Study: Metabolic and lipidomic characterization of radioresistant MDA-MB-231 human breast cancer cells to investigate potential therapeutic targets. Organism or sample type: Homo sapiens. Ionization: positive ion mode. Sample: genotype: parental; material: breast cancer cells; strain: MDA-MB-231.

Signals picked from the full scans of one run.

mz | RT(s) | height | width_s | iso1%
788.5 | 9 | 5.4e4 | 2 | -
578.8 | 9 | 3.6e4 | 11 | -
761.5 | 9 | 5.9e4 | 15 | 37
563.2 | 9 | 4.6e4 | 7 | -
788.3 | 9 | 7.5e4 | 8 | -
720.5 | 9 | 4.5e4 | 3 | -
800.4 | 9 | 4.2e4 | 4 | -
1012.6 | 9 | 7.5e4 | 1 | -
785.0 | 10 | 3.5e4 | 5 | -
761.7 | 10 | 5.6e4 | 1 | -
1010.3 | 10 | 4.9e4 | 8 | -
1010.6 | 10 | 4.1e4 | 2 | -
1011.5 | 10 | 1.2e5 | 6 | -
818.3 | 10 | 3.9e4 | 8 | -
507.6 | 10 | 4.8e4 | 4 | -
787.2 | 11 | 1.2e5 | 6 | -
611.2 | 11 | 3.7e4 | 4 | -
819.1 | 11 | 6.8e4 | 6 | -
786.0 | 11 | 4.9e4 | 3 | -
758.8 | 11 | 4.2e4 | 6 | -
804.3 | 11 | 5.5e4 | 4 | -
1010.6 | 11 | 5.6e4 | 2 | -
784.6 | 11 | 4.1e4 | 10 | -
1011.3 | 11 | 1.1e5 | 7 | -
818.8 | 11 | 5.8e4 | 8 | -
804.8 | 11 | 4.0e4 | 9 | -
610.4 | 11 | 3.5e4 | 9 | -
610.9 | 12 | 4.0e4 | 11 | -
820.0 | 12 | 3.6e4 | 1 | -
786.9 | 12 | 1.2e5 | 2 | 69
787.5 | 12 | 1.1e5 | 8 | -
595.0 | 12 | 4.4e4 | 8 | -
760.6 | 12 | 1.2e5 | 12 | -
802.7 | 12 | 8.4e4 | 7 | -
1013.6 | 12 | 4.3e4 | 5 | -
819.2 | 13 | 6.5e4 | 12 | -
802.1 | 13 | 6.0e4 | 10 | -
732.5 | 13 | 5.8e4 | 3 | -
1013.1 | 13 | 5.6e4 | 2 | -
803.0 | 13 | 8.9e4 | 18 | -
720.5 | 13 | 4.5e4 | 4 | -
1083.2 | 13 | 3.7e4 | 1 | -
734.5 | 13 | 4.4e4 | 9 | 45
563.2 | 13 | 4.2e4 | 4 | -
609.3 | 13 | 3.5e4 | 9 | -
800.4 | 13 | 6.0e4 | 6 | -
1013.3 | 13 | 5.4e4 | 15 | -
785.8 | 14 | 4.4e4 | 8 | -
800.9 | 14 | 6.9e4 | 19 | 79
746.6 | 14 | 3.5e4 | 9 | -
563.1 | 14 | 4.8e4 | 4 | 52
1010.3 | 14 | 4.7e4 | 5 | -
804.1 | 14 | 4.9e4 | 3 | -
801.1 | 14 | 7.4e4 | 7 | -
761.6 | 14 | 6.4e4 | 5 | -
720.4 | 15 | 4.1e4 | 5 | -
609.9 | 15 | 3.7e4 | 7 | -
786.7 | 15 | 1.3e5 | 16 | -
802.0 | 15 | 6.0e4 | 12 | -
801.7 | 15 | 5.0e4 | 5 | -
789.1 | 15 | 4.8e4 | 3 | 53
733.6 | 15 | 3.7e4 | 10 | -
507.6 | 15 | 5.1e4 | 6 | -
746.6 | 15 | 3.6e4 | 2 | 71
784.7 | 15 | 4.1e4 | 8 | -
1013.1 | 16 | 3.7e4 | 2 | -
758.6 | 16 | 3.9e4 | 4 | -
758.9 | 16 | 3.8e4 | 3 | -
592.9 | 16 | 3.5e4 | 11 | -
732.6 | 16 | 6.7e4 | 3 | -
761.5 | 16 | 5.9e4 | 1 | -
786.1 | 16 | 5.8e4 | 6 | -
801.6 | 16 | 4.9e4 | 2 | -
563.1 | 16 | 4.1e4 | 8 | -
1011.2 | 17 | 1.1e5 | 1 | 80
720.5 | 17 | 5.0e4 | 7 | -
1013.0 | 17 | 4.0e4 | 2 | -
611.3 | 17 | 3.9e4 | 3 | -
1011.5 | 17 | 1.2e5 | 8 | -
507.7 | 17 | 4.9e4 | 4 | -
578.5 | 17 | 4.0e4 | 6 | -
1010.5 | 17 | 5.6e4 | 3 | -
610.7 | 17 | 4.0e4 | 4 | -
1010.8 | 18 | 6.2e4 | 2 | -
800.4 | 18 | 5.7e4 | 4 | -
1013.5 | 18 | 4.3e4 | 3 | -
817.1 | 18 | 3.9e4 | 7 | -
818.4 | 18 | 4.0e4 | 2 | -
817.3 | 18 | 3.7e4 | 4 | -
507.6 | 18 | 4.7e4 | 2 | -
594.8 | 18 | 3.7e4 | 2 | -
760.6 | 19 | 1.0e5 | 5 | 66
788.8 | 19 | 5.1e4 | 3 | -
732.5 | 19 | 6.6e4 | 4 | 32
578.9 | 19 | 3.7e4 | 15 | 47
803.3 | 19 | 8.3e4 | 2 | -
819.0 | 19 | 6.3e4 | 6 | -
758.5 | 19 | 4.2e4 | 7 | -
611.0 | 19 | 4.0e4 | 10 | 63
819.7 | 20 | 4.9e4 | 5 | -
788.1 | 20 | 7.8e4 | 12 | -
761.7 | 20 | 5.4e4 | 3 | 71
746.5 | 20 | 3.8e4 | 4 | -
801.4 | 20 | 6.5e4 | 6 | -
819.1 | 20 | 5.9e4 | 8 | -
734.5 | 20 | 3.9e4 | 10 | 50
802.9 | 21 | 1.0e5 | 8 | -
732.6 | 21 | 6.9e4 | 5 | -
594.5 | 21 | 3.6e4 | 2 | -
1013.3 | 21 | 4.9e4 | 3 | -
789.1 | 21 | 4.8e4 | 7 | -
594.5 | 21 | 4.0e4 | 2 | -
785.6 | 21 | 3.6e4 | 6 | -
507.8 | 22 | 4.6e4 | 1 | -
1011.3 | 22 | 1.2e5 | 6 | -
760.5 | 22 | 1.1e5 | 3 | -
608.7 | 22 | 3.9e4 | 9 | -
1086.1 | 22 | 3.9e4 | 1 | -
563.4 | 22 | 3.6e4 | 1 | -
720.4 | 23 | 4.1e4 | 7 | -
818.1 | 23 | 3.6e4 | 6 | -
818.5 | 23 | 4.7e4 | 5 | -
787.6 | 23 | 1.1e5 | 17 | -
507.6 | 23 | 5.9e4 | 5 | -
786.1 | 23 | 5.6e4 | 2 | -
801.6 | 23 | 4.8e4 | 3 | -
800.9 | 24 | 6.6e4 | 4 | -
761.2 | 24 | 5.7e4 | 8 | -
761.8 | 24 | 5.4e4 | 2 | -
611.0 | 24 | 4.3e4 | 7 | -
761.4 | 24 | 5.6e4 | 6 | -
506.7 | 24 | 1.2e5 | 1 | -
803.7 | 24 | 6.5e4 | 7 | 82
578.6 | 24 | 3.7e4 | 10 | -
804.2 | 24 | 5.8e4 | 15 | -
1010.5 | 24 | 5.1e4 | 5 | -
1011.3 | 25 | 1.2e5 | 13 | 84
594.9 | 25 | 4.5e4 | 14 | -
820.2 | 25 | 4.4e4 | 15 | -
787.1 | 25 | 1.2e5 | 16 | -
786.7 | 25 | 1.3e5 | 10 | 57
760.6 | 25 | 1.1e5 | 7 | -
788.6 | 25 | 6.7e4 | 13 | -
594.9 | 25 | 4.6e4 | 16 | 62
789.1 | 25 | 4.5e4 | 5 | -
819.0 | 25 | 6.5e4 | 11 | -
610.5 | 26 | 3.5e4 | 9 | -
563.2 | 26 | 4.4e4 | 3 | -
800.7 | 26 | 6.6e4 | 7 | -
819.0 | 26 | 6.5e4 | 7 | -
733.5 | 26 | 3.7e4 | 9 | -
720.5 | 26 | 4.3e4 | 9 | -
758.6 | 26 | 4.2e4 | 13 | -
788.1 | 26 | 7.7e4 | 7 | -
1011.1 | 27 | 1.2e5 | 1 | -
732.6 | 27 | 6.0e4 | 8 | -
818.4 | 27 | 4.0e4 | 2 | -
819.2 | 27 | 6.1e4 | 5 | 73
801.8 | 27 | 5.0e4 | 6 | -
595.1 | 27 | 3.9e4 | 4 | -
578.5 | 27 | 3.7e4 | 7 | -
1010.8 | 27 | 6.5e4 | 1 | -
507.6 | 27 | 6.0e4 | 7 | -
1013.2 | 28 | 5.8e4 | 8 | -
787.2 | 28 | 1.0e5 | 1 | -
802.6 | 28 | 7.4e4 | 2 | -
761.5 | 28 | 5.7e4 | 4 | -
1013.7 | 28 | 4.6e4 | 6 | -
758.7 | 28 | 3.9e4 | 8 | -
734.5 | 28 | 3.8e4 | 9 | -
803.1 | 28 | 1.0e5 | 13 | -
788.0 | 28 | 7.4e4 | 10 | -
800.4 | 28 | 4.8e4 | 3 | -
803.5 | 29 | 7.5e4 | 2 | -
1010.7 | 29 | 7.4e4 | 4 | -
563.1 | 29 | 4.3e4 | 6 | -
1009.3 | 29 | 3.9e4 | 9 | -
804.0 | 30 | 5.1e4 | 5 | -
609.1 | 30 | 3.6e4 | 10 | -
802.1 | 30 | 6.8e4 | 10 | -
761.3 | 30 | 5.0e4 | 1 | -
1012.4 | 30 | 9.6e4 | 15 | 64
506.6 | 30 | 1.3e5 | 4 | 39
819.7 | 30 | 3.8e4 | 1 | -
800.8 | 30 | 6.0e4 | 1 | -
720.5 | 30 | 4.1e4 | 7 | -
594.4 | 31 | 4.1e4 | 7 | -
758.5 | 31 | 4.3e4 | 3 | -
786.1 | 31 | 7.7e4 | 3 | -
801.0 | 31 | 7.6e4 | 13 | -
761.5 | 31 | 5.8e4 | 7 | -
1013.6 | 31 | 3.7e4 | 1 | -
1011.5 | 31 | 1.2e5 | 6 | -
592.9 | 31 | 3.6e4 | 8 | -
1010.8 | 32 | 8.0e4 | 4 | 101
760.7 | 32 | 9.0e4 | 1 | -
802.4 | 32 | 7.4e4 | 6 | -
784.6 | 32 | 3.7e4 | 4 | -
732.6 | 32 | 6.3e4 | 6 | -
789.0 | 32 | 4.8e4 | 8 | -
760.0 | 32 | 3.8e4 | 2 | -
787.1 | 32 | 1.1e5 | 2 | -
732.5 | 32 | 5.9e4 | 4 | 61
507.6 | 32 | 5.1e4 | 3 | -
803.8 | 32 | 4.9e4 | 4 | -
611.0 | 32 | 4.4e4 | 9 | -
785.7 | 32 | 4.5e4 | 6 | -
746.7 | 32 | 3.6e4 | 3 | -
800.6 | 32 | 5.6e4 | 2 | -
720.4 | 33 | 3.8e4 | 6 | -
784.7 | 33 | 4.0e4 | 5 | -
758.7 | 33 | 3.9e4 | 9 | -
578.7 | 33 | 3.7e4 | 8 | -
787.0 | 33 | 1.2e5 | 2 | -
762.5 | 33 | 3.6e4 | 19 | 30
563.2 | 33 | 4.3e4 | 4 | -
804.6 | 33 | 4.1e4 | 3 | -
761.5 | 33 | 5.8e4 | 8 | -
803.1 | 34 | 8.9e4 | 5 | -
801.0 | 34 | 6.8e4 | 3 | -
760.3 | 34 | 8.5e4 | 2 | -
506.6 | 34 | 1.4e5 | 2 | -
789.1 | 34 | 5.2e4 | 7 | -
1011.8 | 34 | 9.8e4 | 2 | -
578.9 | 34 | 4.9e4 | 5 | -
818.3 | 34 | 4.5e4 | 10 | -
563.2 | 34 | 4.5e4 | 8 | -
594.9 | 35 | 5.5e4 | 11 | -
785.8 | 35 | 3.6e4 | 2 | -
786.6 | 35 | 1.1e5 | 3 | -
610.9 | 35 | 5.0e4 | 12 | -
578.5 | 35 | 3.7e4 | 8 | -
785.9 | 35 | 5.0e4 | 2 | -
563.3 | 35 | 4.2e4 | 1 | -
804.2 | 35 | 5.0e4 | 6 | -
610.4 | 35 | 3.6e4 | 16 | -
760.6 | 35 | 1.3e5 | 8 | -
818.9 | 35 | 5.6e4 | 1 | -
1011.3 | 35 | 1.2e5 | 11 | 72
803.4 | 35 | 7.9e4 | 2 | -
801.6 | 36 | 4.6e4 | 1 | -
611.2 | 36 | 3.9e4 | 3 | -
802.7 | 36 | 7.8e4 | 5 | -
732.6 | 36 | 6.7e4 | 7 | -
818.9 | 36 | 6.5e4 | 22 | -
789.0 | 36 | 4.4e4 | 4 | -
758.5 | 36 | 4.1e4 | 2 | -
1011.0 | 36 | 9.2e4 | 2 | -
782.6 | 36 | 3.8e4 | 8 | -
595.2 | 36 | 4.3e4 | 2 | 58
1009.3 | 36 | 4.1e4 | 8 | 100
801.7 | 36 | 4.6e4 | 1 | -
609.1 | 36 | 3.7e4 | 11 | -
1011.6 | 37 | 9.7e4 | 4 | -
562.8 | 37 | 3.6e4 | 1 | 59
787.1 | 37 | 1.3e5 | 16 | -
720.5 | 37 | 4.0e4 | 3 | -
786.5 | 37 | 1.0e5 | 3 | -
610.2 | 38 | 3.6e4 | 12 | -
507.6 | 38 | 6.0e4 | 10 | -
818.6 | 38 | 5.9e4 | 9 | -
800.7 | 38 | 7.0e4 | 7 | -
801.2 | 38 | 6.6e4 | 24 | -
732.7 | 38 | 5.9e4 | 2 | -
610.1 | 38 | 3.7e4 | 6 | -
803.1 | 38 | 9.1e4 | 11 | -
1012.4 | 38 | 8.8e4 | 7 | 64
787.8 | 38 | 8.7e4 | 5 | -
788.2 | 38 | 8.1e4 | 19 | 47
800.4 | 38 | 4.4e4 | 3 | -
1011.0 | 39 | 8.1e4 | 1 | -
1010.5 | 39 | 4.5e4 | 3 | -
785.9 | 39 | 4.3e4 | 5 | -
733.7 | 39 | 3.8e4 | 3 | -
818.3 | 39 | 3.7e4 | 3 | -
594.5 | 39 | 3.6e4 | 5 | -
788.5 | 39 | 5.8e4 | 13 | -
578.9 | 39 | 3.9e4 | 8 | -
787.1 | 39 | 1.2e5 | 4 | -
760.6 | 39 | 1.1e5 | 6 | -
506.6 | 39 | 1.3e5 | 8 | -
720.3 | 39 | 4.4e4 | 3 | 60
758.7 | 39 | 3.9e4 | 6 | -
1010.8 | 40 | 7.0e4 | 1 | -
1012.6 | 40 | 7.5e4 | 2 | -
762.6 | 40 | 3.6e4 | 2 | 56
1013.6 | 41 | 4.4e4 | 6 | 67
1010.5 | 41 | 4.4e4 | 7 | -
758.6 | 41 | 4.0e4 | 8 | -
1011.0 | 41 | 9.0e4 | 2 | -
803.2 | 41 | 1.1e5 | 5 | -
789.5 | 41 | 3.8e4 | 7 | -
786.2 | 41 | 7.4e4 | 3 | -
610.8 | 41 | 4.2e4 | 13 | -
746.5 | 41 | 3.6e4 | 3 | 57
761.2 | 41 | 4.0e4 | 2 | -
720.5 | 42 | 4.0e4 | 5 | -
819.1 | 42 | 6.4e4 | 18 | -
761.5 | 42 | 7.3e4 | 6 | -
594.8 | 42 | 4.6e4 | 10 | -
800.1 | 42 | 3.5e4 | 5 | -
802.8 | 42 | 8.0e4 | 6 | -
784.6 | 42 | 3.7e4 | 7 | -
786.6 | 42 | 1.1e5 | 4 | 79
732.6 | 42 | 6.3e4 | 4 | -
760.5 | 43 | 9.7e4 | 3 | -
1009.2 | 43 | 3.5e4 | 7 | -
787.4 | 43 | 1.1e5 | 4 | -
788.7 | 43 | 5.3e4 | 4 | -
611.1 | 43 | 4.2e4 | 6 | -
759.8 | 43 | 4.0e4 | 5 | -
820.2 | 43 | 4.0e4 | 9 | -
786.7 | 43 | 1.2e5 | 13 | -
1010.8 | 43 | 8.6e4 | 1 | -
758.5 | 43 | 4.2e4 | 2 | -
803.0 | 44 | 8.0e4 | 1 | -
788.3 | 44 | 7.1e4 | 11 | 61
732.5 | 44 | 6.1e4 | 2 | -
507.6 | 44 | 5.3e4 | 5 | -
761.2 | 44 | 4.8e4 | 2 | -
758.7 | 44 | 4.4e4 | 5 | -
609.4 | 44 | 3.6e4 | 7 | -
803.3 | 44 | 9.0e4 | 5 | -
595.0 | 44 | 4.4e4 | 5 | -
801.9 | 45 | 4.7e4 | 5 | -
578.6 | 45 | 3.7e4 | 7 | -
1011.3 | 45 | 1.1e5 | 7 | -
804.0 | 45 | 6.4e4 | 11 | -
720.4 | 45 | 4.6e4 | 7 | -
507.6 | 45 | 5.4e4 | 7 | -
800.7 | 45 | 6.3e4 | 8 | -
789.1 | 45 | 5.2e4 | 4 | 41
563.2 | 46 | 4.8e4 | 7 | 52
789.6 | 46 | 3.6e4 | 9 | -
732.6 | 46 | 6.0e4 | 2 | -
592.8 | 46 | 3.7e4 | 6 | -
1013.0 | 46 | 5.3e4 | 9 | 55
787.9 | 46 | 8.0e4 | 6 | -
761.5 | 46 | 6.3e4 | 8 | -
610.8 | 46 | 4.1e4 | 9 | -
760.6 | 47 | 1.1e5 | 5 | -
1012.5 | 47 | 7.9e4 | 9 | -
594.9 | 47 | 4.7e4 | 7 | -
1012.8 | 47 | 6.6e4 | 1 | -
760.1 | 47 | 4.4e4 | 1 | -
732.6 | 47 | 5.8e4 | 3 | 64
1013.3 | 47 | 5.3e4 | 7 | 45
758.6 | 47 | 4.3e4 | 7 | 63
720.5 | 47 | 3.7e4 | 2 | -
758.2 | 47 | 3.9e4 | 2 | 70
819.0 | 48 | 6.9e4 | 16 | -
788.7 | 48 | 6.1e4 | 8 | -
787.1 | 48 | 1.2e5 | 7 | -
819.5 | 48 | 5.3e4 | 4 | -
734.6 | 48 | 3.8e4 | 10 | 42
800.8 | 48 | 6.8e4 | 3 | -
563.4 | 48 | 4.2e4 | 2 | -
804.7 | 48 | 3.6e4 | 2 | -
803.2 | 49 | 9.9e4 | 5 | -
760.0 | 49 | 4.4e4 | 1 | -
785.7 | 49 | 4.1e4 | 12 | -
610.6 | 49 | 4.0e4 | 3 | -
800.0 | 49 | 3.7e4 | 2 | -
784.7 | 49 | 3.8e4 | 10 | -
720.3 | 49 | 3.7e4 | 2 | -
1011.9 | 49 | 6.7e4 | 1 | -
609.1 | 49 | 3.5e4 | 15 | -
760.6 | 50 | 1.1e5 | 5 | -
610.1 | 50 | 3.7e4 | 4 | -
819.7 | 50 | 4.8e4 | 13 | -
1011.5 | 50 | 1.1e5 | 6 | 73
801.5 | 50 | 6.3e4 | 13 | -
594.6 | 50 | 4.4e4 | 7 | -
788.2 | 50 | 7.4e4 | 8 | -
576.4 | 50 | 3.8e4 | 2 | -
746.5 | 51 | 3.6e4 | 5 | 54
1012.6 | 51 | 6.6e4 | 1 | 45
732.7 | 51 | 5.1e4 | 1 | -
758.7 | 51 | 3.9e4 | 3 | -
784.9 | 51 | 4.0e4 | 4 | -
506.6 | 51 | 1.4e5 | 19 | -
787.0 | 51 | 1.2e5 | 11 | -
1012.2 | 51 | 1.0e5 | 5 | -
761.4 | 51 | 6.0e4 | 9 | -
786.3 | 52 | 7.0e4 | 2 | -
802.8 | 52 | 8.3e4 | 4 | -
803.5 | 52 | 7.8e4 | 2 | -
760.5 | 52 | 1.0e5 | 4 | -
610.8 | 52 | 4.3e4 | 7 | 55
802.9 | 52 | 9.0e4 | 8 | -
800.6 | 52 | 5.9e4 | 2 | -
801.0 | 52 | 7.3e4 | 9 | -
720.5 | 52 | 4.4e4 | 6 | -
578.6 | 53 | 4.4e4 | 9 | -
732.5 | 53 | 6.6e4 | 6 | -
787.9 | 53 | 7.6e4 | 3 | -
507.6 | 53 | 5.1e4 | 4 | -
507.6 | 53 | 5.3e4 | 4 | -
758.6 | 53 | 4.7e4 | 7 | -
563.4 | 53 | 4.7e4 | 2 | 52
